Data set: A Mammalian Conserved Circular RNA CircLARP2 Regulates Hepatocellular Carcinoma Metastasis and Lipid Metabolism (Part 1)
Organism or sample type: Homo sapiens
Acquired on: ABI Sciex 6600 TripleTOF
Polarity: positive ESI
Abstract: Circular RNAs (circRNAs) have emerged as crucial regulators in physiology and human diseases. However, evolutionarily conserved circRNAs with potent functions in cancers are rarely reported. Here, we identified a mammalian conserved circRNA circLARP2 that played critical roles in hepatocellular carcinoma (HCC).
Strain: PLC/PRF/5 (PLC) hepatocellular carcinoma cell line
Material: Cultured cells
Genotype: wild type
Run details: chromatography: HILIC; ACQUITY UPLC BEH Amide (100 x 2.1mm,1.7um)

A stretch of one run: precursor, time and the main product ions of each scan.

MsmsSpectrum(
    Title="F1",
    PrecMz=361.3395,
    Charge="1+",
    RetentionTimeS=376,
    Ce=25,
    mzs=[305.1323],
    intensities=[10000]
)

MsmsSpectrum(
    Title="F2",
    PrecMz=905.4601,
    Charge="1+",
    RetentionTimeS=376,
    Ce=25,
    mzs=[217.1767,236.2570,285.3120,359.0259,367.1950,393.3995,482.5030,503.1860,509.1998,521.1982,837.4549,905.4724],
    intensities=[176,127,114,137,314,103,124,10000,152,396,356,412]
)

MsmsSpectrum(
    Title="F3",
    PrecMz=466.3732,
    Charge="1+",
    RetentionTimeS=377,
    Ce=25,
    mzs=[80.9478,90.9768,172.0347,172.1866,201.0341,262.9225,283.2607,330.2430,360.3235,378.3197,396.3323,406.3152,424.3258,447.3396],
    intensities=[892,5024,770,909,804,3501,945,1061,1198,1376,1768,10000,3479,1536]
)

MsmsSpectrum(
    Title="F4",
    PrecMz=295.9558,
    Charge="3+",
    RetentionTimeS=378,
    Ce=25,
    mzs=[80.9483,81.0705,83.0860,90.9770,95.0859,97.1016,100.0760,109.1016,111.1173,114.0912,121.1014,125.1328,128.1068,135.1168,142.1226,149.1324,163.1479,168.9631,177.1636,215.5607,228.0367,260.2092,261.2250,261.2569,278.2181,279.2317,279.2687,295.9575],
    intensities=[498,371,567,10000,488,669,295,399,448,268,342,311,366,390,266,485,353,305,282,262,420,266,266,1534,1203,810,1765,363]
)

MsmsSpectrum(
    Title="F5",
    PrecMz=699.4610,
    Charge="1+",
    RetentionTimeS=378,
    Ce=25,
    mzs=[86.0969,177.0113,177.1004,183.0913,184.0729,185.0766,210.0787,211.0862,227.1544,253.1330,325.2643,359.6882,360.3211,361.3259,362.3284,429.3262,437.2310],
    intensities=[203,179,160,3955,2358,217,244,10000,936,4302,176,218,450,638,468,593,231]
)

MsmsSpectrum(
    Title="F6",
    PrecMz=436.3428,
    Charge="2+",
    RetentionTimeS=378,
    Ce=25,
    mzs=[80.9479,90.9769,91.6208,107.9665,141.1406,149.0230,167.0338,216.9865,220.9340,282.9072,288.8654,288.9209,350.8940,376.2894,394.2979,395.2620,705.1016],
    intensities=[1096,4888,826,1061,897,4995,2839,1580,10000,1101,952,7910,1438,2847,5513,5327,952]
)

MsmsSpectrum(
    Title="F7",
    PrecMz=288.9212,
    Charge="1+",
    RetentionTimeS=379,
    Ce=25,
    mzs=[90.9769,220.9340,288.9209],
    intensities=[10000,5522,179]
)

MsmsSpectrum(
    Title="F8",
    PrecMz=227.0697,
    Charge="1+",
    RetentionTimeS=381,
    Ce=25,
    mzs=[81.0703,84.9601,90.9769,95.0857,97.1015,102.9702,107.0856,109.1012,120.9809,125.0961,125.9861,135.1162,143.9966,145.0166,158.9637,162.0070,163.0275,163.1112,167.0123,167.0695,184.0986,186.0432,189.1118,191.1063,209.1529,210.1861,213.7868],
    intensities=[107,2393,10000,136,162,390,130,138,125,354,1190,100,1780,154,1681,289,583,138,346,166,212,286,205,281,153,103,136]
)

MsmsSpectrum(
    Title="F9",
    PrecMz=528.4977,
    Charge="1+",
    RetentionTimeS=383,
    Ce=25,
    mzs=[80.9481,90.9767,154.0364,200.2003,213.7560,262.9227,272.2578,283.2630,290.2696,324.8918,392.8774,460.8645,466.4627,490.6958,510.4839,528.4974],
    intensities=[119,241,82,958,233,89,1478,1152,120,686,597,91,143,72,102,10000]
)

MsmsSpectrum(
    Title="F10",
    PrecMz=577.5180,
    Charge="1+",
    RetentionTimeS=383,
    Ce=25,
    mzs=[81.0702,83.0858,85.1013,90.9768,93.0702,95.0858,97.1011,109.1016,111.1170,121.1012,123.1165,135.1160,137.1320,149.1323,150.9450,239.0938,239.2363,265.2515,355.0686,375.0491,577.5145],
    intensities=[1311,1262,667,229,205,1841,859,995,493,490,489,564,262,334,190,421,651,696,293,190,10000]
)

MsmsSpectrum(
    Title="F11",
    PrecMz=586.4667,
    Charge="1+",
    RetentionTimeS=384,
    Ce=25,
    mzs=[284.2941,586.4666],
    intensities=[3706,10000]
)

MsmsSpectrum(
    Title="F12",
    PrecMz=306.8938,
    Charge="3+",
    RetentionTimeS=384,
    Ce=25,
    mzs=[81.0700,90.9770,93.6313,99.0816,109.1016,114.7562,115.0071,117.4873,151.0749,158.9637,216.8983,217.9665,238.9070,246.8629,253.1578,260.8878,264.8716,266.8920,271.1704,289.1780,392.4514,393.1874,397.7466,410.4712],
    intensities=[158,10000,134,128,187,124,131,137,135,945,684,179,1855,160,153,663,134,179,257,933,145,167,164,128]
)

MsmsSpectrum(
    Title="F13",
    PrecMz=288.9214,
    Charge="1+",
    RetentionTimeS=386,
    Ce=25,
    mzs=[90.9769,220.9340,261.9611,288.9219],
    intensities=[10000,5645,105,157]
)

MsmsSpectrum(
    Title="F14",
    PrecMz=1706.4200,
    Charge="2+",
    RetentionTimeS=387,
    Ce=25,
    mzs=[93.9061,120.0812,158.9643,197.4415,216.1389,251.1492,302.1479,316.1699,320.1614,324.1450,363.1689,380.6103,437.2279,520.2529,538.2639,541.7930,591.2894,594.8745,600.3491,609.3018,621.3406,734.4386,900.5192,915.4758,1028.5697,1520.3973,2105.0806],
    intensities=[2866,3799,3101,3030,4150,4578,3987,3103,4336,6030,2812,2996,10000,3821,3101,2986,3721,2708,6079,5259,6084,3816,4507,4441,3152,3496,3091]
)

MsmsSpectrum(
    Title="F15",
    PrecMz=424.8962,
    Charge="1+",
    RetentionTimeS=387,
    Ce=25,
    mzs=[80.9481,81.0704,85.1017,89.0600,90.9769,95.0856,101.0306,113.0599,158.9631,220.9341,239.1492,288.9212,301.8077,311.6913],
    intensities=[324,360,338,249,5376,482,202,351,391,10000,313,8330,616,227]
)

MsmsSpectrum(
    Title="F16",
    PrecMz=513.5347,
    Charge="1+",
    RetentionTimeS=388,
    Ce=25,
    mzs=[256.2629,284.2941,457.2843,513.5345],
    intensities=[10000,10000,188,5308]
)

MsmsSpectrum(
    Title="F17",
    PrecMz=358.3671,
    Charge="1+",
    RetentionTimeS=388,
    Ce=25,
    mzs=[90.9768,107.9663,116.0526,161.0181,168.9637,220.1887,220.9337,221.9370,269.8972,298.8774,340.3502,358.3675],
    intensities=[314,68,62,96,140,64,167,151,65,227,75,10000]
)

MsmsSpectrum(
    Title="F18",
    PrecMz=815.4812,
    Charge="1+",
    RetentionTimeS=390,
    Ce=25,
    mzs=[92.1067,120.9663,165.9171,176.9923,184.0729,185.0777,195.0025,301.8098,311.2566,384.9680,385.2741,407.2558,413.2045,425.2669,431.2162,472.8105,487.2173,505.2313,611.8183,797.4620,802.3795,815.4793],
    intensities=[347,457,392,805,3818,408,529,543,2419,484,594,726,1746,780,7148,358,2469,8906,390,1375,441,10000]
)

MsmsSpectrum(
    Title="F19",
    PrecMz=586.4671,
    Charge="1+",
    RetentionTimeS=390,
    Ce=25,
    mzs=[104.1068,214.1793,284.2942,527.3472,586.4666],
    intensities=[76,74,3525,182,10000]
)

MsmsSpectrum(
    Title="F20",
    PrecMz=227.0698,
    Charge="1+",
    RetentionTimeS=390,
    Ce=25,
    mzs=[81.0701,84.9601,90.9769,95.0857,97.1014,102.9705,107.0855,109.1011,120.9806,121.1011,125.0958,125.9862,137.1319,143.9966,145.0166,158.9638,162.0071,163.0272,167.0125,167.0696,181.0382,184.0984,186.0432,189.1115,191.1063,209.1155,209.1525,214.1390],
    intensities=[115,2317,10000,158,117,352,127,124,142,131,293,1066,133,1708,112,1591,259,472,320,135,100,150,242,212,224,124,143,109]
)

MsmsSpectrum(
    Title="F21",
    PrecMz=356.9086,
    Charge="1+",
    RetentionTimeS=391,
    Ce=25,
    mzs=[80.9484,90.9769,91.0573,96.9217,109.1012,158.9637,214.2424,214.2643,220.9339,226.9494,287.0065,288.9212,336.7448],
    intensities=[217,5654,330,167,197,443,228,356,10000,172,251,4446,148]
)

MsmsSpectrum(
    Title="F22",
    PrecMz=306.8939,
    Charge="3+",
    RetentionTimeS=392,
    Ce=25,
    mzs=[90.9770,108.9484,109.1011,149.0237,158.9637,164.9196,165.1261,214.8590,216.8988,223.7943,238.9066,260.8893,261.1830,266.8919,271.1687,275.2010,278.8946,289.1791,289.2146,289.2522,301.8456,638.6952,792.3622],
    intensities=[10000,129,244,161,854,183,141,299,842,143,2145,923,202,221,340,157,140,1204,259,207,184,168,166]
)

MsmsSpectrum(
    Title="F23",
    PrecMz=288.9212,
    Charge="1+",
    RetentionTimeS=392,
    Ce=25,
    mzs=[90.9769,220.9340,288.9199],
    intensities=[10000,5566,152]
)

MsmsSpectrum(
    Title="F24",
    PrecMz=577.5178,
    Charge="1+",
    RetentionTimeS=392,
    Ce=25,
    mzs=[80.9485,81.0702,83.0858,85.1017,90.9765,95.0857,97.1015,107.0855,109.1013,111.1168,121.1007,123.1164,135.1163,149.1318,151.1472,165.1638,220.9339,239.0943,239.2355,265.2522,288.9204,299.0611,301.8578,355.0671,425.3529,525.1276,536.3370,577.5148],
    intensities=[251,1521,1300,1030,663,2035,1302,179,1188,539,713,628,637,309,255,229,242,403,843,853,282,348,201,244,267,225,220,10000]
)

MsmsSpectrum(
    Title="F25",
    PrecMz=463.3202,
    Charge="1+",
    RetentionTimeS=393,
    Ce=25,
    mzs=[80.9483,90.9768,128.9532,258.9088,326.8946,362.3739,366.9224,376.2870,381.8007,394.2979,422.2931],
    intensities=[587,869,392,485,395,334,529,1752,319,5200,10000]
)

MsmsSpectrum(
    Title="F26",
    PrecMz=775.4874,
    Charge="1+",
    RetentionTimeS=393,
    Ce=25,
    mzs=[80.9481,86.0965,87.0199,104.1056,139.8423,155.0105,184.0730,185.0755,217.8564,252.0798,293.2251,311.2596,385.2736,493.2301,757.4667],
    intensities=[460,430,370,435,509,534,10000,1312,457,468,906,5093,1100,725,815]
)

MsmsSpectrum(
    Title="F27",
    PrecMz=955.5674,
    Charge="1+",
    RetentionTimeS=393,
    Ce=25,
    mzs=[955.5668],
    intensities=[10000]
)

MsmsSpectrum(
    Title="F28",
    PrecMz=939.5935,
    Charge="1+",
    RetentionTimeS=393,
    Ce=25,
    mzs=[661.4048,939.5927],
    intensities=[127,10000]
)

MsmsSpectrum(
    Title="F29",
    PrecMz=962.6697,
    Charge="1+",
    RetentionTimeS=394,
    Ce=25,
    mzs=[90.9767,219.1726,305.0493,415.1745,471.2383,527.2989,563.2253,581.2383,583.3608,619.2888,637.2991,639.4225,675.3527,693.3619,731.4138,962.6675],
    intensities=[315,401,287,3113,3083,4460,1648,1788,1029,1154,1676,552,1312,1185,1683,10000]
)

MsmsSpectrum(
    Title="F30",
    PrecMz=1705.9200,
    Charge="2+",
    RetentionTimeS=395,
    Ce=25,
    mzs=[104.1074,124.8869,216.3882,251.1503,320.1605,324.1444,393.1541,437.2288,520.2538,538.2622,550.3162,591.2840,600.3495,621.3485,655.3326,663.3919,734.4332,786.4283,787.4299,871.3849,875.3749,899.5050,915.4816,970.5488,1028.5535,1029.5804,1190.5719,1264.6757],
    intensities=[2852,3096,3142,6030,4829,3704,2844,10000,3821,2917,4600,4810,6953,6069,3291,3726,4160,3591,3113,3005,3752,5923,4839,3281,5215,3289,3533,6143]
)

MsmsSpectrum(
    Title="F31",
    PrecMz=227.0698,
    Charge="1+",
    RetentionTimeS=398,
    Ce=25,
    mzs=[81.0703,84.9601,90.9769,95.0859,97.1013,102.9704,107.0855,109.1012,120.9808,121.1014,125.0963,125.9861,137.1321,143.9966,145.0169,158.9638,162.0069,163.0275,163.1111,167.0128,167.0699,181.0369,184.0986,186.0431,189.1116,191.1064,209.1161,209.1528],
    intensities=[102,2217,10000,148,143,439,132,157,119,101,282,1047,133,1797,166,1670,260,596,164,345,138,112,161,246,254,262,108,170]
)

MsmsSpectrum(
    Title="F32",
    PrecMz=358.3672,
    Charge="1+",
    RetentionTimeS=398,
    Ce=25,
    mzs=[80.9484,90.9769,91.0579,93.0498,168.9625,220.9350,221.9389,263.1310,276.7076,289.9216,298.8777,298.9191,358.3675],
    intensities=[86,466,62,57,136,197,101,65,64,76,223,90,10000]
)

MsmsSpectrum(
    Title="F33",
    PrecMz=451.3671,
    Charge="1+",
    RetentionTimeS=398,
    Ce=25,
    mzs=[80.9481,82.9452,90.9768,120.1354,163.1328,184.0726,185.1068,215.9046,246.9448,312.2475,348.3421,362.2487,451.3675],
    intensities=[108,96,312,94,84,110,243,106,202,86,100,92,10000]
)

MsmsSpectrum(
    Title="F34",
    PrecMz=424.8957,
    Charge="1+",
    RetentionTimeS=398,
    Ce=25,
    mzs=[82.9667,85.0650,89.0600,90.9770,95.0858,109.1011,113.0599,113.0962,133.0854,143.0373,213.7790,220.9341,288.9211,328.8645,357.1450,366.0094,407.3743,411.3350,424.9011],
    intensities=[185,223,456,5586,649,317,264,264,249,201,768,10000,7246,321,274,228,210,257,257]
)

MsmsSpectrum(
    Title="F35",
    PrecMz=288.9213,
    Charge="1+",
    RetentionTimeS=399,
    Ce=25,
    mzs=[90.9769,220.9340,288.9210],
    intensities=[10000,5972,198]
)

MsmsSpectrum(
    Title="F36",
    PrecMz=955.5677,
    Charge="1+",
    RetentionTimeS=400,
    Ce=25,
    mzs=[955.5671],
    intensities=[10000]
)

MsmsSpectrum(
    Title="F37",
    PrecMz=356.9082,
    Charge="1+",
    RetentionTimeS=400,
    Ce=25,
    mzs=[90.9770,95.0859,158.9635,213.9092,220.9342,264.2573,287.0092,288.9211,301.8039],
    intensities=[5967,153,435,531,10000,156,196,4802,230]
)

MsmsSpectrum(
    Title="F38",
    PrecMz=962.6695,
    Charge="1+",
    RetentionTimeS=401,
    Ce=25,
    mzs=[220.9408,317.1816,415.1756,471.2367,527.2971,548.0082,563.2220,581.2325,595.4683,611.2162,619.2855,637.2971,639.4221,675.3418,693.3630,962.6726],
    intensities=[1100,863,2729,2362,4026,871,1917,2025,951,1173,1176,2396,1041,1068,1387,10000]
)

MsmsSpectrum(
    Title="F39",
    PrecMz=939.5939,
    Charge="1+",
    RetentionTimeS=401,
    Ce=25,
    mzs=[661.4043,939.5932],
    intensities=[129,10000]
)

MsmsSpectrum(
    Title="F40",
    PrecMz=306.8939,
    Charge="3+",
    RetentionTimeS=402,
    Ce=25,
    mzs=[90.9769,95.0853,105.0691,107.0853,112.1933,121.1006,151.0753,158.9638,216.8993,238.9065,246.8606,260.8872,261.1813,264.8693,266.8963,271.1700,275.2015,289.1783,289.2117,289.2517,323.0271,379.7234,537.6219,696.8737],
    intensities=[10000,196,136,217,146,175,239,822,880,2175,138,654,172,168,144,322,230,1167,182,258,138,158,150,156]
)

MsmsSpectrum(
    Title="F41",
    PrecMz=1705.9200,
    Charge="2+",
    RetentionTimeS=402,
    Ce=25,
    mzs=[91.5277,104.1066,213.7842,213.8040,437.2303,591.2870,600.3488,621.3504,899.4924,1250.0276,2252.5227],
    intensities=[4036,5103,10000,4736,7305,4888,5312,5659,6382,5239,7417]
)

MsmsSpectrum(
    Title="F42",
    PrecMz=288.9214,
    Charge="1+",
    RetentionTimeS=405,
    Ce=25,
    mzs=[90.9769,220.9340,288.9219],
    intensities=[10000,5703,195]
)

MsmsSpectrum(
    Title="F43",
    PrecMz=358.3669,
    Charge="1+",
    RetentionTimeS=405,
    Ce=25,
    mzs=[80.9482,87.9095,90.9768,168.9630,220.9331,221.9371,290.0008,298.8769,358.3672],
    intensities=[83,69,416,95,175,125,74,321,10000]
)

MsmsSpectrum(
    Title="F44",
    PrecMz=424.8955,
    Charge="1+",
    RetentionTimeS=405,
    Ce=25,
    mzs=[80.9482,85.0650,85.1014,89.0595,90.9769,95.0859,109.1014,113.0960,133.0855,158.9643,187.0257,215.9093,220.9341,239.1475,288.9213,293.3600],
    intensities=[298,364,298,239,5747,336,384,298,348,267,201,362,10000,287,7876,205]
)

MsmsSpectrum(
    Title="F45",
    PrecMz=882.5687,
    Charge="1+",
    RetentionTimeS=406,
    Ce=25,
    mzs=[86.0968,158.8201,173.1646,179.9640,184.0730,222.0884,321.0715,882.5800],
    intensities=[482,200,170,185,10000,744,195,531]
)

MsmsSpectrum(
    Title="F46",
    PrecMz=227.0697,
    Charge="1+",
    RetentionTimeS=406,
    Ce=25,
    mzs=[81.0703,84.9601,90.9769,95.0859,97.1016,102.1279,102.9705,107.0856,121.1012,125.0960,125.9862,137.1324,143.9965,145.0167,158.9637,162.0072,163.0273,163.1111,167.0126,167.0701,184.0984,186.0427,189.1118,191.1060,209.1541],
    intensities=[143,2086,10000,147,107,102,359,117,125,277,975,139,1543,116,1617,181,510,121,291,109,184,224,213,221,143]
)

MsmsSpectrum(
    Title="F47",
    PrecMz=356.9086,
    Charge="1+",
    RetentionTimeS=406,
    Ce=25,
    mzs=[82.9449,85.0647,90.9769,158.9634,220.9340,287.0086,288.9212,315.3112],
    intensities=[159,143,5186,392,10000,226,4468,182]
)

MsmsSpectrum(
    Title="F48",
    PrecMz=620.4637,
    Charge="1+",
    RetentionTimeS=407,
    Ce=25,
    mzs=[90.9771,104.1071,184.0730,246.1886,258.1063,262.9220,280.8950,288.9226,365.3404,405.9165,602.4571,620.4618],
    intensities=[355,7300,10000,272,400,359,413,551,475,338,1344,6182]
)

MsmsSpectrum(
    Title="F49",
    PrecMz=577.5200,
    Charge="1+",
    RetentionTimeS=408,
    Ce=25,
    mzs=[81.0704,83.0859,85.1013,90.9767,95.0858,97.1016,109.1015,111.1168,121.1009,123.1162,135.1167,137.1312,149.1321,151.1467,195.1747,213.8613,213.8827,220.9331,239.0929,239.2364,247.2418,265.2522,299.0585,305.9465,334.2344,355.0688,366.3453,577.5151],
    intensities=[1458,1541,759,403,2266,988,1499,269,889,736,489,273,413,246,217,569,346,306,671,642,378,972,318,218,253,240,507,10000]
)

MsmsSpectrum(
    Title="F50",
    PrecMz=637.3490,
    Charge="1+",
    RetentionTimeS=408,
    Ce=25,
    mzs=[113.9424,184.0724,215.7829,301.8128,489.2607,507.3195,581.2412,637.3488],
    intensities=[158,194,299,155,387,304,265,10000]
)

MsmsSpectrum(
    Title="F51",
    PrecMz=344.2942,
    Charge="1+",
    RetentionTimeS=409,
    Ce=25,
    mzs=[344.2939],
    intensities=[10000]
)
